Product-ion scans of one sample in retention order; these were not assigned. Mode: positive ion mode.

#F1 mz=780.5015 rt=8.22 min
- Vs [above 70% of base peak]: 780.502
- W [below 10%]: 87.044 103.040 108.085 115.075 151.069 233.168 435.213 609.365 751.502

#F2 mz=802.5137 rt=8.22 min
- Vs [above 70% of base peak]: 802.516
- W [below 10%]: 108.083 131.073 141.016 157.102 183.142 479.252 773.995 799.481 800.485

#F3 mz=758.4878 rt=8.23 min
- Vs [above 70% of base peak]: 758.489
- W [below 10%]: 85.029 233.166 391.192 490.326 627.170 681.439 722.467 729.486 729.978

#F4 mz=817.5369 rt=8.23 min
- Vs [above 70% of base peak]: 817.537
- M [10-30%]: 117.090
- W [below 10%]: 108.087 166.085 299.163 697.391 728.487 814.007 814.507 815.033

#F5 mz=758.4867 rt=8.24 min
- Vs [above 70% of base peak]: 758.489
- W [below 10%]: 117.091 133.086 157.118 175.134 391.197 449.224 624.372 729.482 756.464

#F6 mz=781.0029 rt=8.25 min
- Vs [above 70% of base peak]: 781.003
- W [below 10%]: 108.084 115.077 117.092 147.060 313.208 371.235 751.501 752.008 752.491

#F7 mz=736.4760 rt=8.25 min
- Vs [above 70% of base peak]: 736.476
- W [below 10%]: 117.091 133.090 157.121 233.175 347.176 373.223 707.472 707.970 708.474

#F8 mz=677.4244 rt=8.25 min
- Vs [above 70% of base peak]: 677.429
- S [30-70%]: 641.416
- M [10-30%]: 612.417 612.911 641.916 674.428 674.913 675.096 675.244 675.792

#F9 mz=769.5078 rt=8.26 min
- Vs [above 70% of base peak]: 233.175 551.301 766.985
- S [30-70%]: 117.091 151.070 207.120 319.139 609.352 725.422 767.471

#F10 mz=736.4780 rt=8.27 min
- Vs [above 70% of base peak]: 736.475
- W [below 10%]: 99.081 103.039 117.093 313.200 347.164 405.207 447.308 707.476 707.970

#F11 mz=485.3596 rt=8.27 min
- Vs [above 70% of base peak]: 485.359
- W [below 10%]: 97.066 164.927 207.129 284.904 331.186 361.174 373.227 422.243 483.379

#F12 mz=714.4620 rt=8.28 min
- Vs [above 70% of base peak]: 714.463
- W [below 10%]: 108.085 117.089 157.103 205.106 390.250 437.194 685.456 686.448 711.431

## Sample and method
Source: Mus musculus
MS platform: maXis
Treatment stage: Post-treatment
Material: feces
Time: day after treatment: d8
Method: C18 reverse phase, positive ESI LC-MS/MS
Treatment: drinking water only (control)
MassIVE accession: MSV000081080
